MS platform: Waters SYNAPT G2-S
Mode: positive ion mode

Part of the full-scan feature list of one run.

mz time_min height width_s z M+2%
782.1489 19.98 6.8e2 201 - -
665.4569 19.98 5.7e2 94 - -
549.4862 19.98 5.6e2 61 - -
605.4059 19.98 5.2e2 57 - -
270.3154 19.98 5.1e2 188 - -
839.6194 19.98 4.9e2 20 - -
457.3015 19.98 4.8e2 25 - -
393.2074 19.98 4.8e2 123 - -
246.1810 19.98 4.7e2 74 - -
520.1370 19.98 4.5e2 20 - -
845.6950 20.06 9.5e2 78 - -
322.7132 20.06 7.5e2 230 - -
318.7184 20.06 6.5e2 253 - -
753.2404 20.06 6.4e2 45 - -
790.5881 20.06 4.9e2 45 - -
236.1637 20.06 4.8e2 49 - -
252.2054 20.06 4.6e2 24 - -
136.0620 20.06 4.4e2 66 - -
465.3415 20.06 4.3e2 74 - -
324.7095 20.06 3.6e2 24 - -
522.5955 20.11 1.5e3 81 - -
182.1729 20.11 8.2e2 304 - -
614.1870 20.11 8.1e2 41 - -
262.7572 20.11 6.7e2 152 - -
603.5307 20.11 6.5e2 82 - -
244.7864 20.11 6.4e2 209 - -
144.1019 20.11 5.7e2 32 - -
358.0685 20.11 4.4e2 33 - -
520.3237 20.11 3.8e2 37 - -
500.1516 20.11 3.5e2 44 - -
355.2185 20.17 5.2e2 24 - -
570.4553 20.17 5.0e2 78 - -
669.6124 20.17 4.3e2 29 - -
786.5808 20.17 4.2e2 20 - -
270.2169 20.17 4.0e2 122 - -
479.6250 20.17 3.7e2 66 - -
345.7377 20.17 3.7e2 29 - -
151.0967 20.17 3.5e2 41 - -
129.1027 20.25 1.0e3 29 - -
320.2934 20.25 8.9e2 324 - -
342.0181 20.25 8.0e2 29 - -
445.2902 20.25 7.9e2 177 - -
230.1513 20.25 7.3e2 91 - -
349.3283 20.25 6.3e2 307 - -
238.1793 20.25 5.6e2 69 - -
119.0883 20.25 4.7e2 106 - -
561.3731 20.25 4.1e2 42 - -
655.3734 20.25 4.1e2 52 - -
687.4473 20.25 4.1e2 29 - -
391.3393 20.25 4.0e2 17 - -
761.3891 20.31 6.6e2 78 - -
269.2669 20.31 6.0e2 81 - -
516.5406 20.31 5.7e2 101 - -
468.3860 20.31 5.6e2 62 - -
685.4421 20.31 5.0e2 49 - -
794.7138 20.31 4.0e2 29 - -
186.1862 20.31 3.7e2 61 - -
665.4167 20.39 5.1e2 69 - -
746.5635 20.39 4.6e2 37 - -
693.4445 20.39 4.4e2 45 - -
753.4750 20.45 5.2e2 44 - -
437.2330 20.45 4.9e2 45 - -
153.0911 20.45 4.5e2 61 - -
814.6320 20.45 3.9e2 33 - -
104.1073 20.53 2.0e3 74 - -
336.6900 20.53 7.1e2 176 - -
527.2446 20.53 6.3e2 98 - -
363.3093 20.53 6.1e2 251 - -
685.4319 20.53 5.9e2 29 - -
371.3250 20.53 5.8e2 221 - -
367.1532 20.53 4.7e2 111 - -
547.3305 20.53 3.0e2 24 - -
753.2335 20.59 7.7e2 295 - -
831.6881 20.59 5.6e2 57 - -
775.6030 20.59 5.5e2 29 - -
371.0611 20.59 5.4e2 32 - -
402.4085 20.59 5.0e2 57 - -
338.6871 20.59 5.0e2 123 - -
323.1299 20.59 4.6e2 37 - -
796.7361 20.59 4.6e2 110 - -
403.3585 20.59 3.2e2 45 - -
538.1558 20.65 1.3e3 25 - -
226.1437 20.65 4.5e2 15 - -
776.5755 20.65 4.4e2 45 - -
348.1827 20.65 4.4e2 29 - -
279.2051 20.65 4.0e2 29 - -
720.5161 20.65 3.8e2 81 - -
567.3293 20.73 6.4e2 62 - -
280.1892 20.73 5.9e2 81 - -
120.9826 20.73 4.8e2 123 - -
210.1596 20.79 6.8e2 49 - -
591.3779 20.79 4.2e2 49 - -
343.2945 20.87 1.1e3 176 - -
103.9561 20.87 6.0e2 57 - -
805.4177 20.87 4.9e2 37 - -
707.1295 20.93 8.8e2 29 - -
649.4275 20.93 7.0e2 91 - -
311.2954 20.93 6.8e2 25 - -
181.0337 20.93 4.8e2 29 - -
753.4659 20.93 4.7e2 32 - -
